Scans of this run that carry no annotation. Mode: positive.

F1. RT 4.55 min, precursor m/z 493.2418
m/z & intensità \\
122.1014 & 9 \\
123.0418 & 9 \\
124.0516 & 9 \\
139.0764 & 10 \\
157.0823 & 6 \\
163.1122 & 11 \\
189.1256 & 8 \\
197.1282 & 7 \\
209.1582 & 15 \\
211.0041 & 8 \\
211.0980 & 7 \\
211.1688 & 7 \\
221.1534 & 7 \\
223.1358 & 7 \\
230.1617 & 8 \\
249.1108 & 13 \\
249.1854 & 7 \\
263.1320 & 6 \\
269.0959 & 7 \\
304.2376 & 6 \\
317.7928 & 7 \\
339.2725 & 7 \\
345.2666 & 6 \\
355.1288 & 6 \\
374.2501 & 10 \\
425.1484 & 8 \\
427.3007 & 8 \\
436.2399 & 7 \\
438.2876 & 6 \\
444.8847 & 7 \\
455.3368 & 9 \\
461.2905 & 6 \\
476.2998 & 7 \\
491.2348 & 21 \\
491.2966 & 31 \\
493.2441 & 100 \\

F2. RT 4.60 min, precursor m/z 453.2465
m/z & intensità \\
109.0940 & 3 \\
119.0850 & 3 \\
123.0395 & 2 \\
131.0762 & 3 \\
137.0957 & 2 \\
143.1102 & 4 \\
159.1147 & 3 \\
163.1103 & 3 \\
175.1131 & 3 \\
175.1485 & 2 \\
190.1662 & 2 \\
191.1422 & 3 \\
199.1151 & 2 \\
201.1623 & 3 \\
215.1800 & 3 \\
217.0788 & 2 \\
223.1296 & 3 \\
227.1287 & 8 \\
231.2067 & 2 \\
240.1647 & 2 \\
245.1315 & 3 \\
294.1791 & 3 \\
306.2078 & 3 \\
310.1667 & 2 \\
321.2510 & 2 \\
326.1523 & 3 \\
346.1773 & 2 \\
381.3120 & 2 \\
399.3252 & 3 \\
414.3095 & 8 \\
415.3032 & 11 \\
444.3574 & 3 \\
451.1868 & 3 \\
451.2313 & 4 \\
451.2611 & 6 \\
453.2462 & 100 \\

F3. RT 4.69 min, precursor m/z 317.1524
m/z & intensità \\
93.0712 & 2 \\
105.0323 & 6 \\
106.0221 & 2 \\
107.0878 & 2 \\
124.0753 & 4 \\
125.0439 & 3 \\
127.0602 & 2 \\
127.1170 & 2 \\
135.1115 & 3 \\
137.0441 & 2 \\
142.9345 & 3 \\
145.0599 & 2 \\
147.1162 & 3 \\
149.0586 & 100 \\
150.0640 & 11 \\
151.0656 & 2 \\
169.1030 & 3 \\
175.1490 & 3 \\
180.0996 & 24 \\
181.1003 & 2 \\
184.0613 & 3 \\
196.0740 & 3 \\
203.1259 & 3 \\
224.0204 & 2 \\
224.0567 & 5 \\
233.0291 & 3 \\
240.0556 & 3 \\
242.0740 & 8 \\
244.1981 & 3 \\
261.0452 & 2 \\
263.7813 & 3 \\
276.0240 & 3 \\
276.0742 & 3 \\
299.1861 & 2 \\
304.1834 & 5 \\
315.1617 & 4 \\

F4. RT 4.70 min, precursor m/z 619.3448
m/z & intensità \\
148.0711 & 9 \\
180.1069 & 10 \\
202.0843 & 83 \\
203.0876 & 17 \\
211.1475 & 4 \\
215.0179 & 5 \\
255.0540 & 4 \\
299.0532 & 5 \\
303.1810 & 4 \\
306.1873 & 4 \\
313.1500 & 40 \\
314.1400 & 6 \\
315.1670 & 100 \\
316.1741 & 13 \\
325.1507 & 20 \\
326.1537 & 6 \\
327.1675 & 36 \\
332.2323 & 5 \\
333.2043 & 6 \\
336.2304 & 4 \\
337.0997 & 5 \\
351.2198 & 5 \\
366.1130 & 5 \\
368.1567 & 4 \\
375.2125 & 5 \\
389.2175 & 8 \\
414.2319 & 5 \\
441.3348 & 4 \\
487.2653 & 4 \\
493.1860 & 5 \\
500.2807 & 5 \\
555.3034 & 5 \\
602.3851 & 5 \\
607.8968 & 5 \\
617.3329 & 76 \\
619.3508 & 91 \\

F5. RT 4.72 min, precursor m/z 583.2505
m/z & intensità \\
130.1021 & 5 \\
135.0453 & 5 \\
141.0902 & 5 \\
142.9378 & 5 \\
160.0674 & 7 \\
162.0917 & 5 \\
182.9655 & 6 \\
195.1014 & 5 \\
202.0954 & 5 \\
224.0411 & 5 \\
227.1659 & 8 \\
245.1384 & 5 \\
269.1310 & 6 \\
269.1778 & 5 \\
274.2870 & 6 \\
297.1667 & 5 \\
320.2030 & 7 \\
334.1738 & 7 \\
335.1908 & 9 \\
335.2155 & 11 \\
336.9950 & 5 \\
337.1049 & 100 \\
338.1069 & 17 \\
341.1093 & 5 \\
355.1730 & 8 \\
382.2321 & 5 \\
401.2130 & 5 \\
412.1565 & 5 \\
425.1730 & 6 \\
465.2431 & 7 \\
480.5659 & 5 \\
539.2679 & 6 \\
580.3484 & 17 \\
580.4048 & 6 \\
581.2820 & 8 \\
581.3274 & 26 \\

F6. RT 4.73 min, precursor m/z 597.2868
m/z & intensità \\
126.0928 & 4 \\
180.1018 & 100 \\
181.1018 & 9 \\
199.0986 & 2 \\
211.0956 & 5 \\
265.1452 & 2 \\
269.1436 & 2 \\
281.0127 & 2 \\
303.1698 & 51 \\
304.1688 & 8 \\
305.1881 & 20 \\
306.1869 & 5 \\
336.1873 & 2 \\
337.1064 & 6 \\
338.1135 & 3 \\
345.1779 & 11 \\
352.2146 & 3 \\
372.1513 & 2 \\
409.1829 & 6 \\
413.2630 & 3 \\
423.2109 & 2 \\
437.2252 & 6 \\
470.2639 & 7 \\
476.2791 & 2 \\
534.3082 & 3 \\
576.5643 & 2 \\
594.3548 & 6 \\
595.2295 & 2 \\
595.2959 & 7 \\
595.3434 & 12 \\
595.3995 & 2 \\
597.2919 & 63 \\

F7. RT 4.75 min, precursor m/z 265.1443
m/z & intensità \\
116.9708 & 37 \\
125.0594 & 40 \\
147.1120 & 65 \\
151.1105 & 37 \\
153.0239 & 56 \\
161.1338 & 37 \\
162.0991 & 79 \\
177.0712 & 44 \\
180.0186 & 49 \\
185.0124 & 74 \\
191.9616 & 42 \\
197.0160 & 42 \\
197.1019 & 47 \\
199.1520 & 47 \\
201.1650 & 47 \\
206.1117 & 51 \\
207.1104 & 54 \\
213.0791 & 51 \\
215.0176 & 44 \\
221.1244 & 42 \\
223.1051 & 56 \\
225.0869 & 56 \\
227.0576 & 63 \\
229.0415 & 63 \\
233.1470 & 81 \\
249.1407 & 51 \\
250.2218 & 74 \\
253.1126 & 74 \\
258.0374 & 91 \\
263.1617 & 100 \\

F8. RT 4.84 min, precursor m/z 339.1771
m/z & intensità \\
211.0945 & 4 \\
337.0551 & 4 \\
337.1061 & 100 \\
337.1556 & 2 \\
337.2066 & 3 \\
337.2377 & 5 \\
339.1762 & 15 \\

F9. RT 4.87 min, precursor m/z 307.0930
m/z & intensità \\
82.0634 & 72 \\
85.0501 & 48 \\
99.0832 & 83 \\
115.9565 & 98 \\
123.0085 & 43 \\
123.0381 & 76 \\
128.1163 & 46 \\
154.9479 & 43 \\
161.1272 & 54 \\
167.0228 & 46 \\
189.1096 & 43 \\
193.1149 & 54 \\
194.0378 & 57 \\
208.1410 & 46 \\
215.1643 & 59 \\
227.1619 & 83 \\
228.1709 & 65 \\
230.0963 & 46 \\
233.1437 & 46 \\
246.0768 & 43 \\
249.0919 & 100 \\
260.0771 & 46 \\
262.2297 & 91 \\
262.9164 & 67 \\
264.1221 & 43 \\
266.1802 & 59 \\
271.1472 & 72 \\
277.1183 & 85 \\
280.9527 & 52 \\
287.1275 & 54 \\
289.1904 & 91 \\
290.1772 & 52 \\
290.2064 & 96 \\
291.1780 & 67 \\
305.1092 & 48 \\
305.1691 & 80 \\

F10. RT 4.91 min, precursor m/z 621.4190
m/z & intensità \\
81.0346 & 2 \\
103.0608 & 2 \\
127.0746 & 1 \\
132.0929 & 2 \\
137.1306 & 2 \\
153.0882 & 1 \\
165.1405 & 2 \\
210.0587 & 1 \\
227.1325 & 2 \\
263.0657 & 1 \\
263.0846 & 2 \\
310.1763 & 2 \\
323.9279 & 2 \\
335.1839 & 2 \\
336.2313 & 2 \\
337.1072 & 3 \\
338.1047 & 2 \\
347.0597 & 2 \\
347.1924 & 2 \\
369.2398 & 1 \\
379.2148 & 2 \\
379.6778 & 2 \\
427.1074 & 1 \\
429.2565 & 1 \\
431.2581 & 2 \\
435.2287 & 2 \\
480.2514 & 2 \\
519.6053 & 2 \\
523.9694 & 1 \\
533.3690 & 1 \\
566.4070 & 2 \\
606.3770 & 2 \\
619.2949 & 3 \\
619.3382 & 2 \\
619.3756 & 4 \\
621.4193 & 100 \\

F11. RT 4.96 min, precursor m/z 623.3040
m/z & intensità \\
123.0790 & 3 \\
138.0184 & 3 \\
145.0999 & 3 \\
159.1153 & 3 \\
209.0774 & 11 \\
213.0880 & 3 \\
245.9354 & 3 \\
254.0802 & 2 \\
290.9026 & 3 \\
291.1308 & 3 \\
311.1435 & 3 \\
331.1798 & 3 \\
335.0181 & 3 \\
337.1039 & 9 \\
349.2197 & 4 \\
349.9735 & 3 \\
364.9527 & 4 \\
389.1894 & 3 \\
413.2391 & 3 \\
419.1182 & 3 \\
435.1957 & 15 \\
436.2082 & 3 \\
437.2202 & 8 \\
471.1920 & 3 \\
499.1771 & 3 \\
522.3176 & 3 \\
557.2675 & 3 \\
558.3455 & 4 \\
575.2947 & 3 \\
620.2968 & 4 \\
620.3431 & 3 \\
620.3844 & 3 \\
621.2956 & 4 \\
621.3506 & 11 \\
621.4164 & 49 \\
623.3065 & 100 \\

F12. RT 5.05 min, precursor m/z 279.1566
m/z & intensità \\
81.0335 & 6 \\
95.0867 & 9 \\
109.1002 & 10 \\
113.0989 & 7 \\
120.0793 & 6 \\
121.0869 & 6 \\
135.0805 & 7 \\
163.1109 & 5 \\
167.0706 & 5 \\
167.1477 & 4 \\
173.0451 & 7 \\
179.1168 & 6 \\
191.1275 & 6 \\
199.0683 & 7 \\
208.9849 & 9 \\
217.0742 & 4 \\
220.0096 & 5 \\
228.0647 & 5 \\
260.1653 & 6 \\
269.1396 & 6 \\
277.1823 & 6 \\
277.2263 & 6 \\
279.1560 & 100 \\

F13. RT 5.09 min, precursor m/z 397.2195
m/z & intensità \\
91.0496 & 4 \\
97.1030 & 4 \\
113.1252 & 4 \\
121.0648 & 5 \\
137.0601 & 4 \\
139.1199 & 4 \\
142.9385 & 4 \\
142.9824 & 4 \\
156.9947 & 4 \\
171.0938 & 4 \\
172.0797 & 6 \\
183.1478 & 6 \\
223.1118 & 6 \\
225.1550 & 5 \\
235.1772 & 8 \\
243.1368 & 4 \\
286.1041 & 5 \\
287.2066 & 4 \\
289.0601 & 5 \\
291.1126 & 6 \\
297.2250 & 5 \\
313.1855 & 4 \\
314.1339 & 8 \\
315.1758 & 4 \\
321.2390 & 5 \\
349.0987 & 4 \\
351.1370 & 5 \\
355.2324 & 5 \\
361.1881 & 4 \\
377.1672 & 5 \\
377.2642 & 5 \\
395.1015 & 5 \\
395.1372 & 4 \\
395.1835 & 4 \\
395.2380 & 4 \\
397.2199 & 100 \\

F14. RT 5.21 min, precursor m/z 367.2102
m/z & intensità \\
118.8662 & 2 \\
161.1333 & 2 \\
169.1036 & 2 \\
170.0158 & 3 \\
179.1768 & 2 \\
180.1511 & 2 \\
183.8103 & 2 \\
189.0593 & 2 \\
193.0740 & 3 \\
202.1304 & 2 \\
215.0214 & 3 \\
217.0578 & 2 \\
228.8462 & 2 \\
233.0630 & 2 \\
237.0476 & 2 \\
250.1565 & 3 \\
321.1995 & 3 \\
341.1361 & 2 \\
351.2634 & 3 \\
365.1356 & 100 \\
365.2318 & 17 \\
365.2901 & 3 \\
367.2099 & 47 \\

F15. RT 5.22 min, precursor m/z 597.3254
m/z & intensità \\
131.0682 & 2 \\
142.9367 & 3 \\
159.0828 & 3 \\
210.1532 & 2 \\
225.0459 & 2 \\
233.0902 & 3 \\
247.0794 & 3 \\
248.0874 & 3 \\
251.1656 & 3 \\
284.1516 & 3 \\
319.2144 & 3 \\
339.2819 & 3 \\
343.2599 & 3 \\
376.1604 & 3 \\
379.2309 & 3 \\
407.1949 & 5 \\
409.2166 & 8 \\
417.1013 & 3 \\
421.2314 & 4 \\
424.2032 & 4 \\
427.2115 & 3 \\
431.2108 & 3 \\
431.2734 & 3 \\
433.7840 & 3 \\
437.2190 & 3 \\
463.0737 & 3 \\
467.2321 & 3 \\
555.3641 & 3 \\
577.3335 & 3 \\
579.3567 & 3 \\
581.3331 & 7 \\
583.3196 & 4 \\
594.3383 & 6 \\
595.3027 & 27 \\
595.3997 & 4 \\
597.3239 & 100 \\

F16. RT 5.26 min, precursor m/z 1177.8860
m/z & intensità \\
339.2686 & 6 \\
357.2790 & 100 \\
358.2825 & 25 \\
359.2850 & 3 \\
375.2889 & 13 \\
376.2925 & 4 \\
785.5936 & 46 \\
786.5966 & 24 \\
787.6011 & 6 \\

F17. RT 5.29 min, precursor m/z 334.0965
m/z & intensità \\
105.0332 & 10 \\
149.0595 & 100 \\
150.0633 & 14 \\
197.0128 & 3 \\
215.0219 & 4 \\
334.0974 & 28 \\

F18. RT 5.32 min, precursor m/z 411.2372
m/z & intensità \\
81.0713 & 3 \\
93.0583 & 3 \\
107.0835 & 5 \\
127.1096 & 3 \\
128.1158 & 3 \\
133.0998 & 4 \\
142.1113 & 3 \\
145.0991 & 3 \\
146.1058 & 4 \\
149.0607 & 11 \\
150.0524 & 3 \\
150.9919 & 3 \\
157.0999 & 6 \\
159.1213 & 3 \\
161.1009 & 4 \\
165.1386 & 5 \\
179.0387 & 3 \\
187.1035 & 3 \\
187.1443 & 6 \\
195.1261 & 3 \\
199.0378 & 3 \\
201.1497 & 7 \\
208.1331 & 4 \\
210.1592 & 3 \\
213.1506 & 3 \\
224.0522 & 3 \\
229.1362 & 3 \\
243.1548 & 3 \\
253.1403 & 2 \\
261.1904 & 3 \\
282.1704 & 3 \\
371.1804 & 3 \\
385.3028 & 3 \\
395.2448 & 3 \\
397.3157 & 4 \\
411.2369 & 100 \\

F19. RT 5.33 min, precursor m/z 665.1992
m/z & intensità \\
101.1160 & 3 \\
149.0582 & 8 \\
150.1052 & 3 \\
157.1118 & 4 \\
165.1334 & 4 \\
193.0276 & 5 \\
193.1619 & 3 \\
204.0144 & 5 \\
230.1658 & 4 \\
245.1451 & 3 \\
275.1153 & 4 \\
321.2091 & 3 \\
335.1975 & 4 \\
337.1029 & 100 \\
337.2042 & 9 \\
337.2895 & 4 \\
338.1076 & 31 \\
339.2495 & 13 \\
346.1222 & 4 \\
349.2038 & 3 \\
351.0849 & 11 \\
351.1235 & 11 \\
351.1753 & 5 \\
351.2191 & 10 \\
352.0883 & 5 \\
353.0773 & 33 \\
354.0824 & 8 \\
355.0800 & 5 \\
355.2130 & 11 \\
373.2251 & 28 \\
391.1766 & 4 \\
391.2339 & 8 \\
426.2768 & 3 \\
662.3226 & 4 \\
663.3453 & 7 \\
663.4065 & 5 \\

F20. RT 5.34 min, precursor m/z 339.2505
m/z & intensità \\
337.1045 & 100 \\
339.2500 & 17 \\

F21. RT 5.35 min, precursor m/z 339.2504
m/z & intensità \\
337.1042 & 100 \\
339.2496 & 13 \\

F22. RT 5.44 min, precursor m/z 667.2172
m/z & intensità \\
233.0806 & 5 \\
337.1038 & 100 \\
337.2337 & 12 \\
338.1079 & 22 \\
338.2389 & 5 \\
339.1107 & 3 \\
339.2513 & 11 \\
353.0976 & 8 \\
354.1033 & 3 \\
355.2102 & 3 \\
373.2210 & 3 \\
664.3367 & 6 \\

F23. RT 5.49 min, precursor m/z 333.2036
m/z & intensità \\
80.9506 & 3 \\
89.0585 & 5 \\
105.0315 & 4 \\
137.0957 & 4 \\
149.0174 & 3 \\
149.0603 & 100 \\
150.0610 & 4 \\
151.0624 & 4 \\
161.0945 & 3 \\
162.0151 & 4 \\
209.0971 & 3 \\
229.1190 & 3 \\
235.1639 & 3 \\
243.1053 & 3 \\
261.0320 & 8 \\
267.2366 & 3 \\
272.1492 & 5 \\
274.1212 & 3 \\
285.1910 & 3 \\
287.2091 & 4 \\
288.1035 & 4 \\
295.0677 & 3 \\
297.2316 & 3 \\
299.1697 & 4 \\
309.6761 & 6 \\
312.9502 & 4 \\
313.2453 & 4 \\
315.1665 & 3 \\
317.2870 & 7 \\
326.1657 & 5 \\
328.1820 & 4 \\
331.1289 & 4 \\
331.1659 & 8 \\
333.2006 & 71 \\

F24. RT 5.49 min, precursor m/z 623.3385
m/z & intensità \\
119.0872 & 9 \\
125.9958 & 10 \\
148.9347 & 8 \\
181.0595 & 9 \\
195.0673 & 7 \\
197.0294 & 7 \\
205.1300 & 7 \\
212.0975 & 8 \\
289.1850 & 7 \\
293.2241 & 9 \\
299.1699 & 7 \\
307.1918 & 11 \\
309.2177 & 7 \\
328.1943 & 8 \\
333.1660 & 7 \\
337.1073 & 37 \\
337.2807 & 7 \\
341.1588 & 9 \\
348.2328 & 9 \\
365.1327 & 17 \\
366.1368 & 14 \\
377.2738 & 7 \\
413.2585 & 7 \\
422.8395 & 8 \\
435.2401 & 9 \\
437.2111 & 12 \\
437.2438 & 7 \\
443.1306 & 7 \\
451.2409 & 9 \\
582.2790 & 8 \\
587.3857 & 10 \\
620.3866 & 20 \\
621.3157 & 21 \\
621.3720 & 10 \\
621.4210 & 10 \\
623.3372 & 100 \\

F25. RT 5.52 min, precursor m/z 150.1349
m/z & intensità \\
105.0332 & 36 \\
134.0976 & 41 \\
135.1039 & 100 \\
136.1100 & 10 \\

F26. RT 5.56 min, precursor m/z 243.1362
m/z & intensità \\
85.1033 & 15 \\
107.0491 & 8 \\
123.1139 & 8 \\
179.9433 & 9 \\
197.1932 & 11 \\
207.1423 & 13 \\
207.2128 & 12 \\
225.1903 & 14 \\
227.0565 & 11 \\
243.1334 & 100 \\

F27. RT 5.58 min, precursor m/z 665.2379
m/z & intensità \\
86.0912 & 3 \\
123.0414 & 4 \\
137.0964 & 6 \\
157.1224 & 3 \\
172.1246 & 3 \\
189.1132 & 3 \\
213.9766 & 4 \\
231.0302 & 3 \\
266.8754 & 3 \\
283.1891 & 3 \\
335.1226 & 3 \\
337.1013 & 52 \\
338.1092 & 19 \\
339.1140 & 7 \\
349.2358 & 4 \\
351.1205 & 100 \\
352.1236 & 30 \\
353.0769 & 5 \\
365.1294 & 5 \\
407.1959 & 3 \\
423.2267 & 3 \\
433.2136 & 3 \\
451.2943 & 3 \\
456.6830 & 3 \\
491.2819 & 4 \\
496.7747 & 3 \\
506.1390 & 4 \\
542.3936 & 3 \\
597.2944 & 3 \\
603.2311 & 3 \\
640.2901 & 4 \\
645.8802 & 4 \\
661.6818 & 3 \\
663.3347 & 10 \\
663.3785 & 7 \\
663.4617 & 5 \\

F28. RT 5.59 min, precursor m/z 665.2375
m/z & intensità \\
123.0434 & 2 \\
206.0832 & 3 \\
230.0467 & 2 \\
251.2094 & 2 \\
256.0953 & 2 \\
307.1517 & 2 \\
321.2563 & 2 \\
321.9136 & 3 \\
337.1065 & 67 \\
337.1646 & 3 \\
338.1114 & 12 \\
349.2342 & 2 \\
350.6949 & 3 \\
351.1196 & 100 \\
351.3171 & 2 \\
352.1243 & 25 \\
353.0874 & 4 \\
353.1272 & 4 \\
365.1306 & 2 \\
395.1985 & 3 \\
498.7831 & 3 \\
551.0930 & 3 \\
561.0432 & 2 \\
644.3970 & 2 \\
663.3005 & 2 \\
663.4051 & 5 \\

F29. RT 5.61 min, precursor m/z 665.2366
m/z & intensità \\
102.9272 & 2 \\
133.0864 & 3 \\
152.1394 & 3 \\
162.1138 & 2 \\
199.1250 & 5 \\
227.1731 & 2 \\
276.6940 & 2 \\
287.1585 & 2 \\
306.9580 & 3 \\
337.1054 & 63 \\
338.0555 & 3 \\
338.1077 & 17 \\
339.1669 & 3 \\
351.1204 & 100 \\
351.2207 & 3 \\
352.1191 & 20 \\
353.1212 & 7 \\
357.2476 & 2 \\
358.2132 & 3 \\
378.8362 & 2 \\
391.1432 & 3 \\
398.7086 & 2 \\
451.3118 & 2 \\
466.3556 & 2 \\
507.2809 & 2 \\
547.2660 & 2 \\
551.3130 & 3 \\
566.3651 & 2 \\
603.4053 & 3 \\
605.3882 & 3 \\
663.3607 & 2 \\
663.4423 & 2 \\

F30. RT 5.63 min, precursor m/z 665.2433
m/z & intensità \\
77.0270 & 9 \\
117.0778 & 8 \\
153.1288 & 11 \\
161.0980 & 11 \\
162.0585 & 11 \\
211.1063 & 11 \\
233.1955 & 12 \\
236.0942 & 11 \\
252.0631 & 10 \\
265.0152 & 10 \\
277.1938 & 13 \\
289.1402 & 12 \\
337.0653 & 22 \\
337.1068 & 71 \\
337.1934 & 11 \\
338.1023 & 21 \\
346.1613 & 10 \\
349.1836 & 15 \\
351.1243 & 100 \\
352.1286 & 29 \\
353.2385 & 10 \\
355.6536 & 10 \\
357.1535 & 16 \\
369.1894 & 9 \\
383.1989 & 16 \\
410.1557 & 11 \\
429.2524 & 13 \\
487.1816 & 9 \\
491.2987 & 9 \\
589.3206 & 13 \\
599.1013 & 9 \\
629.4145 & 9 \\
662.3858 & 9 \\
663.3463 & 13 \\
663.3766 & 14 \\
663.4167 & 45 \\

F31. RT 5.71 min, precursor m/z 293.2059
m/z & intensità \\
99.0789 & 22 \\
107.0853 & 41 \\
127.1108 & 14 \\
140.0569 & 26 \\
149.0992 & 21 \\
167.0918 & 22 \\
182.9505 & 14 \\
210.1768 & 17 \\
211.9266 & 20 \\
221.0734 & 15 \\
231.0565 & 13 \\
232.1590 & 19 \\
256.1664 & 20 \\
257.1982 & 17 \\
267.0511 & 17 \\
274.8529 & 14 \\
275.1978 & 15 \\
277.2197 & 100 \\
291.1771 & 23 \\
291.2023 & 17 \\
291.2756 & 27 \\

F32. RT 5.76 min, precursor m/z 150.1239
m/z & intensità \\
105.0336 & 2 \\
120.0828 & 2 \\
128.8756 & 1 \\
134.0957 & 2 \\
135.1043 & 17 \\
150.1275 & 100 \\

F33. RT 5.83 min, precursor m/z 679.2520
m/z & intensità \\
337.0397 & 2 \\
337.1042 & 100 \\
338.1081 & 16 \\
339.1095 & 3 \\
365.1356 & 66 \\
366.1396 & 14 \\
676.3986 & 2 \\

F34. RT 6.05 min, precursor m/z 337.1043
m/z & intensità \\
97.0984 & 1 \\
107.0852 & 1 \\
127.0437 & 1 \\
150.1021 & 1 \\
161.0159 & 1 \\
195.1428 & 1 \\
197.0098 & 1 \\
219.1428 & 1 \\
237.1832 & 1 \\
252.7243 & 1 \\
277.1427 & 1 \\
277.1840 & 1 \\
279.3110 & 1 \\
282.1536 & 1 \\
292.1353 & 1 \\
293.0342 & 1 \\
320.2249 & 1 \\
324.1846 & 1 \\
335.1460 & 1 \\
335.1786 & 2 \\
335.2204 & 13 \\
337.1042 & 100 \\

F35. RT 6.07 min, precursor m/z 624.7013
m/z & intensità \\
89.0592 & 13 \\
121.0666 & 3 \\
124.0820 & 3 \\
131.0694 & 3 \\
133.0851 & 8 \\
149.1018 & 3 \\
166.0912 & 5 \\
186.0870 & 3 \\
199.0950 & 9 \\
221.1382 & 7 \\
254.1447 & 5 \\
291.2330 & 3 \\
309.1656 & 3 \\
311.2076 & 3 \\
327.1779 & 3 \\
333.2178 & 3 \\
365.1367 & 3 \\
407.1979 & 6 \\
451.2247 & 4 \\
463.2545 & 4 \\
495.2624 & 5 \\
617.3721 & 4 \\
617.7099 & 6 \\
618.0390 & 5 \\
621.7311 & 4 \\
622.0583 & 3 \\
622.3922 & 8 \\
622.7086 & 3 \\
623.0496 & 18 \\
624.7007 & 100 \\

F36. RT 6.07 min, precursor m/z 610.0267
m/z & intensità \\
85.1022 & 5 \\
87.0463 & 3 \\
89.0607 & 11 \\
121.0637 & 4 \\
124.0798 & 4 \\
127.1485 & 3 \\
133.0845 & 13 \\
149.0956 & 5 \\
166.0897 & 8 \\
168.1072 & 4 \\
177.1112 & 7 \\
188.0998 & 5 \\
202.0845 & 4 \\
232.1297 & 4 \\
267.1576 & 4 \\
291.2308 & 5 \\
313.1490 & 13 \\
321.2426 & 3 \\
333.2176 & 4 \\
333.7185 & 4 \\
363.1761 & 3 \\
365.1353 & 4 \\
407.1998 & 3 \\
451.2353 & 4 \\
495.2559 & 8 \\
551.3113 & 3 \\
601.7189 & 4 \\
603.0391 & 3 \\
603.3828 & 4 \\
606.4333 & 4 \\
607.4157 & 3 \\
607.7294 & 5 \\
608.0283 & 6 \\
608.3345 & 5 \\
608.3838 & 12 \\
610.0267 & 100 \\

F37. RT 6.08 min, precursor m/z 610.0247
m/z & intensità \\
85.1022 & 5 \\
89.0611 & 4 \\
121.0642 & 2 \\
133.0848 & 5 \\
177.1120 & 4 \\
188.1056 & 6 \\
199.0933 & 4 \\
202.0822 & 2 \\
210.1197 & 4 \\
221.1418 & 4 \\
291.2294 & 5 \\
313.1624 & 3 \\
317.2083 & 3 \\
337.0958 & 2 \\
365.1302 & 3 \\
366.1389 & 4 \\
375.2072 & 3 \\
377.2398 & 4 \\
407.1996 & 2 \\
451.2207 & 3 \\
495.2623 & 2 \\
569.3187 & 3 \\
596.3068 & 3 \\
601.3773 & 3 \\
602.6964 & 3 \\
603.3876 & 2 \\
606.4249 & 8 \\
607.4216 & 3 \\
608.3698 & 16 \\
608.4422 & 4 \\
610.0267 & 100 \\

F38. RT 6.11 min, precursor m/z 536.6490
m/z & intensità \\
85.1016 & 6 \\
89.0584 & 10 \\
102.0696 & 3 \\
133.0847 & 10 \\
134.0886 & 2 \\
144.0766 & 3 \\
166.0910 & 4 \\
175.0961 & 3 \\
177.1133 & 9 \\
188.0992 & 2 \\
195.0004 & 2 \\
221.1242 & 2 \\
243.1510 & 2 \\
254.1402 & 4 \\
265.1458 & 3 \\
291.2396 & 3 \\
311.2046 & 2 \\
333.2155 & 6 \\
362.2238 & 3 \\
407.2076 & 2 \\
451.2358 & 2 \\
495.2590 & 3 \\
529.3138 & 2 \\
529.6558 & 4 \\
534.2963 & 3 \\
534.3372 & 4 \\
534.6487 & 6 \\
534.8414 & 4 \\
534.9926 & 12 \\
536.6501 & 100 \\

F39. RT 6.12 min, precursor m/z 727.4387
m/z & intensità \\
85.1021 & 1 \\
87.0450 & 1 \\
89.0596 & 3 \\
121.0671 & 1 \\
127.1475 & 1 \\
131.0676 & 1 \\
133.0858 & 3 \\
134.0899 & 1 \\
144.0794 & 1 \\
147.0792 & 1 \\
155.0981 & 1 \\
165.0922 & 1 \\
166.0881 & 1 \\
175.0973 & 1 \\
177.1132 & 4 \\
199.1255 & 2 \\
200.0995 & 1 \\
221.1373 & 3 \\
243.1518 & 2 \\
247.2068 & 2 \\
265.1654 & 1 \\
291.2299 & 2 \\
335.2592 & 1 \\
349.1815 & 1 \\
399.2888 & 1 \\
407.2058 & 1 \\
451.2288 & 1 \\
463.2508 & 1 \\
684.3764 & 1 \\
716.4526 & 4 \\
716.9445 & 2 \\
717.4501 & 1 \\
724.4281 & 1 \\
724.9590 & 31 \\
725.4597 & 25 \\
727.4371 & 100 \\

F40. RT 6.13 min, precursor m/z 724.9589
m/z & intensità \\
87.0456 & 5 \\
89.0598 & 16 \\
121.0618 & 6 \\
124.0818 & 5 \\
131.0673 & 5 \\
133.0851 & 12 \\
155.1000 & 5 \\
165.0899 & 5 \\
166.0948 & 5 \\
175.0921 & 4 \\
177.1110 & 13 \\
221.1375 & 7 \\
243.1172 & 4 \\
247.2061 & 14 \\
271.1523 & 7 \\
291.2286 & 12 \\
349.1840 & 5 \\
365.1343 & 16 \\
375.1950 & 5 \\
399.2849 & 6 \\
451.2424 & 7 \\
479.2502 & 6 \\
551.3043 & 4 \\
567.3109 & 6 \\
595.3294 & 4 \\
685.3837 & 4 \\
716.4490 & 7 \\
716.9457 & 11 \\
721.4697 & 8 \\
722.4818 & 15 \\
722.9910 & 13 \\
723.3937 & 4 \\
724.9584 & 100 \\

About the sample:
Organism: Homo sapiens
Instrument: maXis
Preparation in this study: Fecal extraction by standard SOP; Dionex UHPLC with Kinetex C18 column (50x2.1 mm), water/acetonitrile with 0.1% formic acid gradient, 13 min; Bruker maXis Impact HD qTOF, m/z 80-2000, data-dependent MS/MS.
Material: feces
Data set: Danone fermentation study
